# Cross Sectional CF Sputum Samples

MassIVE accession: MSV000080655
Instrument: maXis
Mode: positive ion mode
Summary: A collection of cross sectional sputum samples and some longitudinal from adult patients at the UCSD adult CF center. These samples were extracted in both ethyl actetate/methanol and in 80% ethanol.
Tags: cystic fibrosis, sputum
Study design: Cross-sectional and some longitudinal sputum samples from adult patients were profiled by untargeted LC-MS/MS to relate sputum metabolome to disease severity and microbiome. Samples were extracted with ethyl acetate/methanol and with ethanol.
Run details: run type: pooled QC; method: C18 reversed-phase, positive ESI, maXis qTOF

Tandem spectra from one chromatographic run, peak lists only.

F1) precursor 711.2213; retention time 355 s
87.0576; 3% / 268.0968; 3% / 314.1370; 3% / 336.1182; 25% / 337.1223; 5% / 338.1269; 3% / 398.0906; 32% / 398.9667; 5% / 399.0905; 12% / 416.1001; 100% / 417.1036; 18% / 439.1140; 4% / 711.2269; 7%

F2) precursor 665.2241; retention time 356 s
100.9407; 8% / 187.0907; 11% / 189.2149; 10% / 228.1328; 8% / 297.8801; 10% / 314.1362; 8% / 336.1201; 46% / 338.1135; 11% / 345.9988; 9% / 350.9354; 8% / 352.0938; 100% / 353.1000; 17% / 354.0858; 9% / 366.3132; 9% / 404.0495; 10% / 480.7984; 8% / 482.1943; 15% / 575.1727; 9%

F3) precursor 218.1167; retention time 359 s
91.0544; 43% / 101.8817; 47% / 103.0509; 54% / 119.0866; 44% / 132.0791; 41% / 144.0785; 64% / 147.0708; 72% / 156.0816; 68% / 161.0969; 42% / 162.0962; 61% / 162.1140; 44% / 184.1101; 100% / 186.0917; 61% / 188.1042; 57% / 189.1130; 59% / 212.1089; 50% / 216.1025; 63% / 218.1155; 47%

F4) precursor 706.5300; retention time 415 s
80.9477; 10% / 133.0839; 13% / 155.0115; 10% / 184.0733; 100% / 185.0762; 11% / 186.0753; 10% / 195.0817; 12% / 233.0202; 14% / 257.1351; 11% / 274.8744; 13% / 297.9835; 11% / 313.2845; 12% / 339.2957; 11% / 404.9776; 16% / 428.8508; 11% / 447.1938; 11% / 455.7133; 10% / 496.6505; 11%

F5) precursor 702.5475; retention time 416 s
121.1018; 14% / 121.1258; 14% / 184.0723; 100% / 185.0815; 14% / 186.0835; 13% / 206.9979; 9% / 242.1512; 12% / 253.9668; 14% / 337.2812; 11% / 338.2798; 12% / 339.2830; 11% / 364.8276; 9% / 382.2623; 9% / 386.8859; 11% / 414.9640; 10% / 422.9514; 10% / 471.9220; 9% / 603.0511; 11%

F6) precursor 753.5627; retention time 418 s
85.9871; 14% / 118.9760; 13% / 135.0013; 13% / 165.0034; 14% / 184.0719; 100% / 199.1762; 14% / 204.0992; 12% / 247.1572; 12% / 274.1332; 13% / 324.9104; 13% / 347.0216; 12% / 352.9908; 12% / 389.3082; 15% / 440.8015; 12% / 493.1478; 11% / 494.3184; 12% / 557.5040; 12% / 697.1398; 13%

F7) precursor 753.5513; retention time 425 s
95.0844; 16% / 176.2008; 14% / 184.0739; 100% / 228.1300; 13% / 249.1237; 13% / 251.1107; 12% / 255.1243; 14% / 282.0629; 12% / 304.8237; 14% / 337.2700; 12% / 418.7831; 12% / 439.8962; 14% / 441.2273; 14% / 461.8532; 12% / 504.5050; 17% / 518.8994; 14% / 555.0283; 14% / 695.4625; 12%

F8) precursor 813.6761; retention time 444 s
135.0037; 13% / 184.0731; 100% / 207.9988; 14% / 208.9384; 13% / 230.0917; 15% / 277.0238; 14% / 337.2624; 18% / 361.2703; 14% / 362.2685; 15% / 451.0439; 13% / 538.8121; 12% / 553.1373; 12% / 629.4906; 14% / 629.6502; 13% / 754.5369; 20% / 759.5308; 16% / 781.5537; 14% / 806.5596; 12%

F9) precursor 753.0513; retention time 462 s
135.0035; 15% / 184.0736; 100% / 185.0680; 14% / 204.0909; 15% / 205.1572; 13% / 211.1399; 14% / 339.2975; 13% / 354.9471; 13% / 364.2500; 13% / 383.1100; 13% / 389.3046; 36% / 510.9603; 17% / 611.9984; 13% / 613.5590; 15% / 703.5772; 16% / 720.6827; 13% / 725.5580; 28% / 726.5549; 20%

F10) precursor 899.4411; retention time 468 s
104.1089; 12% / 146.9821; 17% / 298.9759; 12% / 337.2700; 12% / 343.2913; 13% / 542.4838; 28% / 543.4842; 13% / 597.4797; 12% / 666.4844; 31% / 725.5559; 100% / 726.5642; 22% / 727.5751; 12% / 747.5097; 17% / 758.5540; 16% / 780.5504; 30% / 781.5566; 16% / 806.5729; 17% / 890.4545; 12%

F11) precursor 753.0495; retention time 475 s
111.1176; 8% / 184.0722; 100% / 205.1600; 8% / 313.8723; 19% / 333.3060; 9% / 342.0659; 9% / 361.2707; 13% / 365.2604; 15% / 389.3022; 12% / 390.2892; 8% / 569.4569; 10% / 611.5373; 17% / 666.4815; 15% / 667.4960; 12% / 685.8380; 9% / 695.4473; 11% / 725.5588; 22% / 726.5616; 25%

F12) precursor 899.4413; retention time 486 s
104.1049; 22% / 110.9856; 15% / 182.8945; 15% / 185.0706; 19% / 201.1675; 18% / 274.8413; 21% / 315.0533; 17% / 559.2278; 18% / 589.2321; 17% / 597.4866; 18% / 666.4819; 40% / 725.5635; 100% / 726.5558; 45% / 780.5415; 17% / 781.5430; 24% / 783.4986; 22% / 839.5025; 17% / 863.6265; 15%

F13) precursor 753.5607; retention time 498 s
86.0977; 5% / 146.9850; 5% / 184.0723; 100% / 185.0814; 6% / 340.2907; 5% / 364.2523; 8% / 387.3276; 6% / 388.3141; 5% / 389.3057; 16% / 390.3152; 8% / 392.2847; 9% / 623.4954; 7% / 696.4681; 7% / 703.5673; 6% / 721.4714; 6% / 725.5535; 17% / 726.5486; 18% / 726.6396; 6%

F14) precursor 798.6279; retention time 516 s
91.1101; 5% / 134.9986; 8% / 146.9820; 8% / 164.9878; 5% / 183.9470; 5% / 184.0726; 100% / 185.0738; 11% / 186.0789; 6% / 458.2283; 9% / 459.2289; 5% / 542.4847; 5% / 667.4890; 6% / 667.5382; 5% / 725.5504; 11% / 794.5898; 8% / 795.5091; 6% / 795.6096; 5% / 796.6294; 6%

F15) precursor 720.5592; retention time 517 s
86.0981; 10% / 133.1024; 9% / 184.0733; 100% / 185.0732; 9% / 197.1113; 9% / 200.9422; 10% / 218.1766; 8% / 233.0235; 9% / 279.2744; 9% / 280.2565; 12% / 361.2682; 15% / 459.2769; 9% / 483.3615; 9% / 542.4880; 30% / 576.5124; 11% / 577.5171; 10% / 578.5269; 9% / 666.4903; 28%

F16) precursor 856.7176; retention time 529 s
86.0921; 10% / 128.0368; 11% / 146.9778; 10% / 164.0064; 15% / 184.0751; 100% / 207.9971; 11% / 372.8102; 10% / 472.8462; 10% / 542.4752; 10% / 598.4947; 10% / 601.5089; 14% / 667.4930; 14% / 710.6044; 10% / 780.5286; 11% / 795.5941; 11% / 804.5532; 10% / 852.6804; 10% / 856.7080; 11%

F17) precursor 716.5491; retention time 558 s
95.0824; 5% / 125.0670; 7% / 135.1258; 6% / 137.1344; 7% / 153.1335; 7% / 162.1354; 8% / 184.0725; 100% / 185.0786; 12% / 259.9702; 8% / 263.2337; 6% / 282.2764; 5% / 337.2649; 8% / 340.2885; 8% / 425.9406; 6% / 463.0457; 5% / 575.4990; 17% / 576.4987; 18% / 577.5223; 14%

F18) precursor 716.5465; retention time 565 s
50.9080; 5% / 98.9889; 5% / 99.9565; 6% / 124.9990; 6% / 142.0810; 7% / 184.0730; 100% / 185.0749; 11% / 186.0807; 5% / 203.1772; 6% / 216.9067; 5% / 265.2535; 11% / 350.7569; 5% / 480.3344; 5% / 516.9764; 5% / 529.3120; 5% / 575.5004; 6% / 577.5137; 6% / 578.7736; 5%

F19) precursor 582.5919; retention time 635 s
146.0033; 13% / 162.9592; 15% / 176.0847; 13% / 177.1203; 18% / 184.8840; 14% / 226.8707; 14% / 242.8538; 14% / 242.9870; 16% / 252.8738; 16% / 256.0014; 16% / 281.2946; 21% / 282.2833; 100% / 283.2816; 22% / 299.3049; 47% / 299.8669; 14% / 457.3315; 14% / 478.5349; 15% / 579.4387; 15%

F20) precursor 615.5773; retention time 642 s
66.0765; 17% / 90.0598; 16% / 107.0807; 12% / 115.8735; 15% / 165.1125; 16% / 216.9190; 25% / 218.9157; 37% / 220.1768; 14% / 220.9592; 14% / 226.9477; 17% / 285.8942; 19% / 335.1982; 13% / 412.7459; 14% / 447.7218; 13% / 475.2987; 19% / 508.5343; 15% / 561.5034; 13% / 615.5769; 100%

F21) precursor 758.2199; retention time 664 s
132.9947; 11% / 146.9829; 11% / 167.0632; 12% / 184.0740; 100% / 184.1035; 11% / 185.0845; 19% / 216.9244; 15% / 225.0423; 11% / 226.9509; 15% / 241.0947; 20% / 299.0592; 21% / 301.0494; 10% / 337.2780; 11% / 415.0404; 14% / 429.0903; 13% / 503.1021; 22% / 573.4856; 14% / 631.7839; 10%

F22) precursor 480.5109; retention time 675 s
90.0770; 11% / 97.1030; 10% / 107.9673; 9% / 132.9827; 9% / 134.0163; 8% / 158.9614; 14% / 177.0670; 9% / 208.8900; 9% / 215.1328; 10% / 228.2324; 29% / 254.2925; 8% / 256.2601; 21% / 284.2869; 10% / 298.0823; 8% / 317.8854; 10% / 331.1674; 9% / 340.3614; 9% / 480.5115; 100%

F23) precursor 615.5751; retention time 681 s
80.9479; 16% / 90.9793; 17% / 104.0098; 16% / 158.9691; 14% / 162.0523; 14% / 176.0667; 13% / 216.9286; 24% / 218.9174; 21% / 223.1527; 18% / 226.9534; 15% / 227.9655; 13% / 235.9675; 13% / 242.8389; 14% / 299.8194; 15% / 308.8359; 14% / 322.9861; 17% / 375.0754; 15% / 615.5760; 100%

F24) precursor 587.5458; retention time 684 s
80.9476; 7% / 90.9778; 13% / 105.0644; 9% / 108.0873; 9% / 140.9930; 7% / 155.8937; 8% / 160.0437; 9% / 213.0301; 8% / 216.9216; 17% / 232.9745; 7% / 234.0225; 7% / 256.9128; 8% / 308.0599; 7% / 336.1135; 10% / 355.1564; 7% / 541.2285; 9% / 549.3289; 7% / 587.5453; 100%

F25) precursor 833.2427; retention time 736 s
176.0903; 14% / 184.0721; 18% / 225.0423; 16% / 226.9478; 25% / 239.0933; 29% / 268.8568; 15% / 299.0620; 16% / 300.0592; 14% / 315.9826; 15% / 344.9626; 15% / 355.0694; 100% / 356.0704; 35% / 357.0652; 23% / 359.0285; 18% / 373.0894; 15% / 415.0351; 19% / 429.0867; 22% / 503.1021; 18%

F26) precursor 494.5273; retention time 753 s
95.0824; 5% / 113.9051; 6% / 116.1066; 5% / 162.9957; 8% / 179.9731; 5% / 193.9947; 5% / 228.2350; 5% / 242.2467; 15% / 256.3067; 5% / 268.2958; 7% / 270.2795; 7% / 270.9791; 6% / 271.2802; 7% / 326.3379; 5% / 340.3582; 6% / 439.2666; 5% / 478.3737; 5% / 494.5280; 100%

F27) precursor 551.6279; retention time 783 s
124.0885; 13% / 136.1190; 13% / 141.8678; 16% / 147.0211; 13% / 156.1644; 14% / 158.9685; 21% / 159.0118; 14% / 162.0089; 12% / 181.0094; 16% / 184.8867; 26% / 190.0226; 17% / 216.9208; 17% / 275.0885; 12% / 282.3156; 13% / 287.0056; 13% / 298.3548; 15% / 351.1629; 12% / 551.6354; 100%

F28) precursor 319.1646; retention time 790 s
124.0841; 8% / 152.1217; 9% / 184.8902; 9% / 192.0835; 9% / 213.1107; 33% / 214.1372; 9% / 219.0640; 8% / 234.1017; 8% / 235.1066; 9% / 237.1140; 24% / 237.1485; 10% / 238.1127; 38% / 242.1325; 8% / 261.1159; 18% / 263.1178; 9% / 282.1564; 9% / 301.2144; 10% / 319.1666; 100%
